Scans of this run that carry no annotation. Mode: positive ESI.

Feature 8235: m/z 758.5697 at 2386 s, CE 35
above 50% of base peak at m/z 518.1136.
10-50% at m/z 427.0084,429.0842,441.9669,444.1357,515.5955,516.2502,517.2296,740.0200.
below 10% at m/z 281.1898,394.8701,396.9946,443.0411,478.2234,496.2307,496.8670,502.2903,502.9857,514.4376,520.3552,690.4271,693.6470.

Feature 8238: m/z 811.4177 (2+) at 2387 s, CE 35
above 50% of base peak at m/z 736.3819,737.1616.
10-50% at m/z 666.0349,679.7864,680.4271,681.0837,722.3674,723.1006,787.8146,788.5364,793.2510,801.8729,1065.4781,1164.5449,1165.5371,1221.6140.
below 10% at m/z 727.6573,728.6473,794.1102,994.4175,1066.5033,1222.6318.

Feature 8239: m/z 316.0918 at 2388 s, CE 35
above 50% of base peak at m/z 261.0127.
10-50% at m/z 134.8665,250.1616,270.2595,280.2217,285.2139,287.9705,293.2289,296.9796,298.1403,300.3048,302.2053,307.3431.
below 10% at m/z 132.8861,151.0934,167.0902,230.2648,231.0851,235.1349,239.1979,273.3148,296.0275.

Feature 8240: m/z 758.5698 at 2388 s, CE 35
above 50% of base peak at m/z 516.0486,518.1146,740.2029.
10-50% at m/z 427.0569,429.0389,441.9769,443.1165,443.9240,445.7642,496.2045,502.2615,503.1193,517.2410,739.5085.
below 10% at m/z 411.1605,428.4388,478.4005,497.4813,596.5352,613.0220,645.9426,691.8871.

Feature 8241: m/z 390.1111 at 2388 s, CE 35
above 50% of base peak at m/z 308.0055,349.1166.
10-50% at m/z 137.0952,164.1213,165.1267,267.0411,297.2274,331.2115,334.0124,335.0958,337.3019,346.1762,347.2587,361.0203,362.0857,371.2681,372.3186,373.1817,375.0187,381.0212.
below 10% at m/z 354.3015,385.3144.

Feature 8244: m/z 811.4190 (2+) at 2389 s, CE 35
above 50% of base peak at m/z 680.0748,736.6010.
10-50% at m/z 722.6498,737.4752,788.1335,1164.5232.
below 10% at m/z 665.7764,666.5242,680.9906,723.5672,727.6592,789.0664,793.1906,794.0151,801.8900,994.3916,1065.4563,1066.4303,1165.5410,1166.6189,1221.5569,1222.5542.

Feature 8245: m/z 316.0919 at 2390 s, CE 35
above 50% of base peak at m/z 260.9767.
10-50% at m/z 133.0369,134.1263,265.0372,273.2410,288.2493,295.0610,295.6909,297.1267,298.0030.
below 10% at m/z 151.0595,157.0764,239.0310,262.0944,269.1720,274.9578,279.0594,288.8567,294.1411,302.1784,308.1468,308.7639.

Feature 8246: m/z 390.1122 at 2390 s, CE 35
above 50% of base peak at m/z 308.0580,349.1069,371.2914.
10-50% at m/z 132.1102,165.1803,321.8308,322.6887,330.9838,346.1236,357.3832,358.2715,362.1729,372.0747,374.8832,375.8855.
below 10% at m/z 164.0889,254.1044,268.0015,319.1784,330.1434,353.0223,364.8936.

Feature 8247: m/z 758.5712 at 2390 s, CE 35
above 50% of base peak at m/z 518.0469,740.1178.
10-50% at m/z 429.1121,441.9695,443.9537,496.3774,502.3402,516.1215,517.0850,645.8390,741.6296.
below 10% at m/z 413.0768,427.0769,428.0792,446.0149,478.3069,485.1327,501.2067,503.0729,652.8619,725.6483,727.1511.

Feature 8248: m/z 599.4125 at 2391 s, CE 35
above 50% of base peak at m/z 507.3182.
10-50% at m/z 221.2551,581.4326.
below 10% at m/z 207.2160,209.1498,364.3419,391.4094,415.3638,441.3995,489.3388,493.4788,545.2975,563.3597.

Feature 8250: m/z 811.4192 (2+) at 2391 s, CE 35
above 50% of base peak at m/z 736.2993,737.0065.
10-50% at m/z 666.1019,679.8961,680.5667,722.6520,788.1580,793.6914,801.6892,1065.4828,1164.5613,1165.5858,1221.5231.
below 10% at m/z 308.3509,723.5784,727.5090,728.2287,737.9246,789.1565,994.4126,1066.5298,1222.6086.

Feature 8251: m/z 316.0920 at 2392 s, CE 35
above 50% of base peak at m/z 261.1042,298.1172.
10-50% at m/z 135.9635,145.1071,198.1764,231.2599,260.3105,269.2982,272.8832,274.1379,274.8617,279.2060,284.2560,287.0748,288.0685,297.2575,300.9020,308.2647,311.6614,313.0353.
below 10% at m/z 197.1148,290.9888.

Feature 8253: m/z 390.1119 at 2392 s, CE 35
above 50% of base peak at m/z 308.1024,349.0826,371.7596.
10-50% at m/z 132.1726,133.1569,164.0504,271.1773,283.3123,309.1500,316.9698,321.9423,332.3870,333.1698,344.2872,346.0747,354.6612,362.3432,374.7570,375.3599,381.2379,387.1628.
below 10% at m/z 358.2174.

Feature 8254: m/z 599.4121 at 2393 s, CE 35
above 50% of base peak at m/z 507.3587.
10-50% at m/z 221.1805,581.3459.
below 10% at m/z 233.2402,373.3426,377.1956,391.4066,401.3780,415.3677,441.4360,493.3099,563.2441.

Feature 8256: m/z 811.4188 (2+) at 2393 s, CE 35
above 50% of base peak at m/z 680.1207,736.3115,737.1277.
10-50% at m/z 666.0436,681.0679,722.6678,787.9626,788.6213,793.1982,801.6288,1065.5626,1164.5374,1165.5186,1221.5707.
below 10% at m/z 308.1495,456.2458,727.7153,994.4878,995.4947,1066.4730,1166.6067,1222.5615.

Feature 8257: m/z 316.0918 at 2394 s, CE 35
above 50% of base peak at m/z 259.1553,261.0682,288.2206,298.2329.
10-50% at m/z 120.0930,145.0189,219.0234,227.1888,229.9221,243.9620,255.1714,268.0106,269.8920,271.9625,273.0492,274.9162,278.8846,289.9424,291.0146,292.8056,302.9593,306.8687.

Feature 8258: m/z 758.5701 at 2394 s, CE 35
above 50% of base peak at m/z 517.2613,518.1382,740.0362.
10-50% at m/z 412.8836,428.0240,429.1119,441.8486,442.8658,444.0231,502.2307,515.9909.
below 10% at m/z 365.0039,426.9551,478.3943,496.3008,503.1422,646.2503,712.4785.

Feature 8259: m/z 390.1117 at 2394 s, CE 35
above 50% of base peak at m/z 307.9255,371.2999,372.3290.
10-50% at m/z 133.0834,163.9806,165.1813,299.2089,300.3607,319.3257,321.8671,327.1096,344.8065,346.0183,349.3698,351.7022,357.3796,361.8826,366.8507,374.0197,375.1333,375.9558,381.4210.

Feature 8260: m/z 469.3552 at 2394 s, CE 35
above 50% of base peak at m/z 424.8902,451.1126,452.8793,454.0476.
10-50% at m/z 216.0533,355.0452,363.1685,381.9986,413.2203,426.0667,427.4972,428.2576,437.2756,455.2392.
below 10% at m/z 309.3028,325.0241,357.1265,379.0320,414.3832,423.0390,439.1461,446.0563.

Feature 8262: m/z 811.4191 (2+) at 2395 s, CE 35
above 50% of base peak at m/z 680.1337,736.6335.
10-50% at m/z 737.5682,788.1240,1164.5620,1165.5226.
below 10% at m/z 665.8348,666.4982,681.1066,722.3477,723.0557,727.7054,789.0467,793.1735,794.0481,801.6594,994.4168,1065.5383,1066.4738,1166.5828,1221.5680,1222.5503.

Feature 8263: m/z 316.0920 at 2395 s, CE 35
above 50% of base peak at m/z 205.2292,260.9008.
10-50% at m/z 95.1331,161.1064,187.1019,251.1552,256.8967,262.1437,270.0289,273.1507,278.9993,288.0890,294.2141,296.2780,298.1881,300.9691.
below 10% at m/z 119.9718,130.0573,163.1154,218.2225,230.7429,290.7515.

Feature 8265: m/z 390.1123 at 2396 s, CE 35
above 50% of base peak at m/z 307.9301,349.2641,371.4323.
10-50% at m/z 132.1495,321.9785,328.2643,333.1481,344.1617,346.0550,361.3239,372.2719,375.2147,376.1999,381.4619.
below 10% at m/z 133.0931,136.9194,208.2099,216.9778,319.0101,347.7217,353.3114,386.9940.

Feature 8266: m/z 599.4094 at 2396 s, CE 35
above 50% of base peak at m/z 507.2834.
10-50% at m/z 221.2064,581.3057.
below 10% at m/z 203.2046,207.0856,209.1526,261.2961,273.2680,377.3285,391.4216,415.3141,441.3896,493.4555,525.4008,563.3900.

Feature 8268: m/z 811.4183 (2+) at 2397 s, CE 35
above 50% of base peak at m/z 736.5688.
10-50% at m/z 680.0829,737.5112,788.1160,1164.4984.
below 10% at m/z 665.8177,666.4996,681.0148,722.3169,723.0623,728.1916,789.0148,793.0567,793.7797,801.5930,994.4401,1065.4678,1066.4866,1165.5383,1166.5627,1221.5793,1222.5471.

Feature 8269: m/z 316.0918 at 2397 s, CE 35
above 50% of base peak at m/z 260.9987,288.2374,298.1339.
10-50% at m/z 131.1632,151.0606,175.0256,221.7488,230.1461,247.0429,248.2346,257.1527,259.1108,264.8642,273.1511,283.2830,286.9799,295.7844,297.3359,299.9957,306.7268,308.0640.
below 10% at m/z 272.1098.

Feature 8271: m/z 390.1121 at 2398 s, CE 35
above 50% of base peak at m/z 308.0952,349.0724,371.3365,372.3442.
10-50% at m/z 133.1339,137.0888,164.1217,208.2647,232.2333,264.7260,292.1722,301.7840,305.1355,328.7874,344.1116,344.9255,346.1038,347.1010,366.7440,367.4239,375.0014,380.6905.

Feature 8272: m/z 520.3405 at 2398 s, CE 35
above 50% of base peak at m/z 502.3073.
10-50% at m/z 184.0443.
below 10% at m/z 281.0379,282.1206,503.9897.

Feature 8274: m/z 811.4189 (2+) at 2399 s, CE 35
above 50% of base peak at m/z 680.0734,736.5926.
10-50% at m/z 737.4747,788.1064,1164.5604,1165.5566.
below 10% at m/z 665.7660,666.5408,681.0072,722.3972,723.1315,727.5397,788.9736,793.2394,794.0431,801.7451,994.4775,1065.5070,1066.4774,1166.6897,1221.5614,1222.5359.

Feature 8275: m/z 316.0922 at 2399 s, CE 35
above 50% of base peak at m/z 261.0685,287.3148.
10-50% at m/z 107.0025,160.0971,173.0832,216.2198,217.9103,242.2213,243.2842,250.1954,258.9139,262.0474,272.1942,273.0036,274.9768,278.9459,284.3466,288.2523,296.0231,298.1812,302.3675,308.2695.

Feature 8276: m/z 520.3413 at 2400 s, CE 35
above 50% of base peak at m/z 502.3791.
10-50% at m/z 184.1462.
below 10% at m/z 282.0452,503.9205.

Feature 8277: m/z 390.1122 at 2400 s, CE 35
above 50% of base peak at m/z 308.1176,349.1558.
10-50% at m/z 297.8631,321.9323,359.2324,366.9303,371.2162,372.2029.
below 10% at m/z 131.9119,133.0859,164.2105,165.1858,267.2637,290.6913,296.9559,298.8332,301.2681,327.2894,341.3491,354.3788,361.7180,382.1526.

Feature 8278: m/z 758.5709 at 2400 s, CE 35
above 50% of base peak at m/z 515.9611,517.9812.
10-50% at m/z 427.8989,428.8936,442.0155,443.0151,443.8940,478.3775,503.0724,517.0376,740.1290.
below 10% at m/z 394.8650,427.0750,434.0449,496.4727,501.8382,588.0190,591.8527,645.6816,668.5025,722.5015,726.1049.

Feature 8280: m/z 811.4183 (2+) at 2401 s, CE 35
above 50% of base peak at m/z 680.5134,736.2946,737.0281.
10-50% at m/z 666.0046,679.7944,722.5892,788.1142,793.5433,801.6855,1164.5337,1165.5627,1221.5728.
below 10% at m/z 723.4680,727.6196,728.5101,789.0712,792.7309,994.4519,1065.4944,1066.4827,1166.6140,1222.5671.

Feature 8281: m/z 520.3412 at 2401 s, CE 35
above 50% of base peak at m/z 502.2949.
10-50% at m/z 184.0616.
below 10% at m/z 503.9490.

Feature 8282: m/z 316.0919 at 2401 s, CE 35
above 50% of base peak at m/z 260.9008,273.0697.
10-50% at m/z 134.1587,187.0715,256.1620,272.0383,275.1143,279.0833,281.0525,281.7056,287.1071,288.1161,297.3290,298.2449.
below 10% at m/z 119.0588,199.2258,239.1136,249.8272,269.0853,286.0640,288.7992,301.1874.

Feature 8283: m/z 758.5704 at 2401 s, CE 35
above 50% of base peak at m/z 518.1512,739.8960.
10-50% at m/z 429.1396,441.7945,444.0302,478.4401,496.4190,501.3214,502.4260,515.9603,517.0894.
below 10% at m/z 369.1682,394.9705,427.0976,427.9746,442.7956,549.1314,640.9670,645.8504,720.1440,722.2304,749.5220.

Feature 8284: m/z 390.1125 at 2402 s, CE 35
above 50% of base peak at m/z 349.1188.
10-50% at m/z 307.9446,366.8775,371.3154,372.4156.
below 10% at m/z 135.0026,136.9046,165.2021,217.1940,298.1673,306.0677,322.1218,336.2283,341.1624,343.2035,344.3099,344.9994,365.0386,373.8672,374.9419,375.9495,383.0569.

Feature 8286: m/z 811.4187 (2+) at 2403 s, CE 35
above 50% of base peak at m/z 736.5696.
10-50% at m/z 666.0602,679.8625,680.6050,722.6234,737.4803,787.8661,788.6125,1164.5732.
below 10% at m/z 723.4875,728.2830,793.2111,794.0902,801.5270,802.1635,994.3892,1065.4868,1066.5873,1165.5459,1166.5891,1221.5453,1222.6150.

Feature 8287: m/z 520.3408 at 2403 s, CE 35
above 50% of base peak at m/z 502.3276.
10-50% at m/z 184.0575.
below 10% at m/z 281.1462,282.0320,504.0572.

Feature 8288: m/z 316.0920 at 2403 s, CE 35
above 50% of base peak at m/z 273.0258.
10-50% at m/z 187.9135,231.2353,239.0086,241.2605,244.7674,250.1343,261.0878,274.1691,278.9928,292.8871,298.2430,306.7655.
below 10% at m/z 185.9758,211.0904,216.0626,270.3205,272.1032,283.9542,286.2639,288.3184,294.3680.

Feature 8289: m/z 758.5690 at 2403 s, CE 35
above 50% of base peak at m/z 517.9259.
10-50% at m/z 426.9832,428.0350,441.9844,442.9612,444.0721,496.3750,502.4761,515.9043,516.9304,740.1387.
below 10% at m/z 410.9521,429.0129,478.5699,503.1818,547.2256,586.6345,617.6697,645.9822,669.9462,712.2264.

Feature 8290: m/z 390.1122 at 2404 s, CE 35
above 50% of base peak at m/z 307.9760,349.0915.
10-50% at m/z 165.0993,249.0678,322.0934,331.1380,344.3875,354.3620,366.8724,371.9486,374.8690,376.0214.
below 10% at m/z 164.1028,165.9355,262.8129,306.2439,312.9831,334.9720,361.4255,362.0456,372.7257,381.1395.

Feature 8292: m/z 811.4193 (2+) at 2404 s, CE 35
above 50% of base peak at m/z 736.5965.
10-50% at m/z 665.9671,680.0592,722.5963,737.5721,788.0943,1164.5594.
below 10% at m/z 680.9914,723.4996,727.6982,788.9653,793.1891,793.8715,801.7022,994.5479,1065.5000,1066.5868,1165.5762,1221.4878,1222.5645.

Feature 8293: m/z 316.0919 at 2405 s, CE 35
above 50% of base peak at m/z 260.9757.
10-50% at m/z 151.0547,161.0891,187.2395,242.2504,271.8101,272.9268,279.0495,288.1327,294.2996,297.1328,298.0829,309.0483.
below 10% at m/z 146.1105,200.1972,203.2210,216.9733,226.1598,260.0053,284.8194,300.8210,307.1812.

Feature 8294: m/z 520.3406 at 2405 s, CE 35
above 50% of base peak at m/z 502.3470.
10-50% at m/z 184.1459.
below 10% at m/z 281.0440,282.1430,504.0460.

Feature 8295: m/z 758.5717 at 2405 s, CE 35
above 50% of base peak at m/z 517.0297,518.0164.
10-50% at m/z 427.0883,429.1345,441.9487,442.8493,443.9587,478.3173,496.4720,497.2419,502.3790,516.0303,739.3202,739.9214.
below 10% at m/z 411.0640,412.9965,498.0773,586.4063,592.1248,600.1509,686.7156,740.7253.

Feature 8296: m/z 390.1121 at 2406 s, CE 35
above 50% of base peak at m/z 307.8942,349.0974.
10-50% at m/z 164.2121,341.1692,354.1928,367.7615,371.3839,372.2800,374.3965,376.1664.
below 10% at m/z 165.1121,327.3408,334.2194,336.0652,344.9692,346.2395,347.1776,353.4276,362.2918,367.1067,368.8541,380.6705.

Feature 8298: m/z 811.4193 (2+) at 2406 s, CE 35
above 50% of base peak at m/z 680.0764,736.3041,737.0192.
10-50% at m/z 666.0912,681.0013,722.6027,788.0732,793.6926,801.8905,1065.4568,1164.5448,1165.5525.
below 10% at m/z 308.2319,727.7092,728.4569,737.9534,789.0500,994.4656,1066.4368,1166.6826,1221.5195,1222.5881.

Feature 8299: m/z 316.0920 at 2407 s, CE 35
above 50% of base peak at m/z 261.0121,274.3260,294.8369,297.9393.
10-50% at m/z 147.8603,189.9762,191.2049,227.2106,240.1443,245.0387,269.1723,272.0303,273.1208,278.2005,280.3177,297.1727,299.2661,301.1204,302.2789,307.2624,308.0355,308.7139.

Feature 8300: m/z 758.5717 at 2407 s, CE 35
above 50% of base peak at m/z 515.9562,517.0529,518.0740,740.0142.
10-50% at m/z 427.1143,429.0506,441.9796,443.0405,444.0296,478.3057,496.1374,501.9564,502.8358,575.1304,718.8555.
below 10% at m/z 397.1177,428.1111,430.1931,520.1802,592.1369,612.6047,712.0995.

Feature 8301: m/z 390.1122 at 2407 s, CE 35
above 50% of base peak at m/z 164.1214,307.9435,349.1413,371.3566,372.3790.
10-50% at m/z 165.1795,216.2677,297.0770,297.9741,299.9333,312.1299,322.3580,332.3893,333.2724,336.3075,342.9146,346.1809,353.1748,361.3705,366.7957,375.0478,376.0800.

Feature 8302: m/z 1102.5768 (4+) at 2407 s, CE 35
above 50% of base peak at m/z 665.1903,666.2505.
10-50% at m/z 486.2769,647.3044,648.4066,1044.3655,1084.5212.
below 10% at m/z 485.2913,487.2664,504.1693,535.9906,601.5154,607.2811,608.3148,633.4406,876.3635,891.5175,892.5330,893.4667,971.4618,989.5637,1044.9744.

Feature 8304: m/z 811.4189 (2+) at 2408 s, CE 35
above 50% of base peak at m/z 736.5757.
10-50% at m/z 666.1255,679.8171,680.5204,737.4699,788.1158,1164.5236.
below 10% at m/z 722.3502,723.0905,727.7402,789.1154,793.1522,794.0378,801.7342,994.4915,1065.5228,1066.5054,1165.5029,1166.5554,1221.6379,1222.5686.

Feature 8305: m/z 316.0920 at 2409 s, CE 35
above 50% of base peak at m/z 261.0498,288.3201,297.2886,298.2092,307.2026.
10-50% at m/z 175.1321,213.2299,220.1322,235.1452,257.9710,259.0944,263.1210,266.9575,270.0861,274.9775,279.2928,283.2882,285.3527,287.3399,290.0815,302.2311,313.0232.

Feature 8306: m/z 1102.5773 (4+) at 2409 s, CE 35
above 50% of base peak at m/z 665.2673,666.3634,1084.7549.
10-50% at m/z 485.2668,486.2956,505.2819,608.4472,647.3794,648.3653,892.4188,893.5259,971.5830,1044.4335,1084.1010.
below 10% at m/z 339.1653,504.4039,599.5164,607.3959,746.4122,834.9294,989.2933,1074.5825.

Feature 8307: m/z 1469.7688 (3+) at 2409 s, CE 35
above 50% of base peak at m/z 985.4049,1734.5084,1967.8102.
10-50% at m/z 1303.8041,1435.8812,1580.6967.

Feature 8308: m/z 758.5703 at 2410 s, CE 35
above 50% of base peak at m/z 517.0436,518.1494.
10-50% at m/z 427.0617,429.1303,441.9435,442.9600,443.8906,502.5546,516.0798,578.6866,740.1306.
below 10% at m/z 412.6826,427.7520,498.2271,501.4575,573.8571,586.6656,592.1191,607.4835,646.0233,730.3411,741.6119.

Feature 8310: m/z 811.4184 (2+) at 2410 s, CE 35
above 50% of base peak at m/z 736.5822.
10-50% at m/z 666.0266,679.8699,680.5240,737.4490,788.0806,1164.5500.
below 10% at m/z 308.2227,722.3795,723.0560,727.6878,789.0923,793.1636,793.8729,801.7221,994.4803,1065.5536,1066.6010,1165.5641,1166.5564,1221.5938,1222.5881.

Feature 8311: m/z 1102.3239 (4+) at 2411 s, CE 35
above 50% of base peak at m/z 665.2810,666.2435,1084.4939.
10-50% at m/z 339.2656,485.3642,486.2568,647.2330,648.2427,876.5665,892.3887,923.6881,971.4044,1044.5267,1083.6893.
below 10% at m/z 391.3250,608.3295,834.2758,874.2814,893.3422,989.2939,1043.5581,1074.3806.

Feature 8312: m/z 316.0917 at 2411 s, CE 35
above 50% of base peak at m/z 298.0947.
10-50% at m/z 133.0783,144.1154,186.9992,193.1515,199.9831,208.0992,216.0538,244.1070,272.9222,283.3137,284.1032,286.1970,287.2407,288.0581,291.0390,292.9149,297.3574,307.0611,308.2388.
below 10% at m/z 145.1927,300.3614.

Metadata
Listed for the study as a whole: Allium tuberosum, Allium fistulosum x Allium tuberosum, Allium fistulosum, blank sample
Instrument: LTQ-FT (Thermo Fisher Scientific)
This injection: organism: Allium tuberosum; cultivar: Kinumidori; tissue: leaf
Title: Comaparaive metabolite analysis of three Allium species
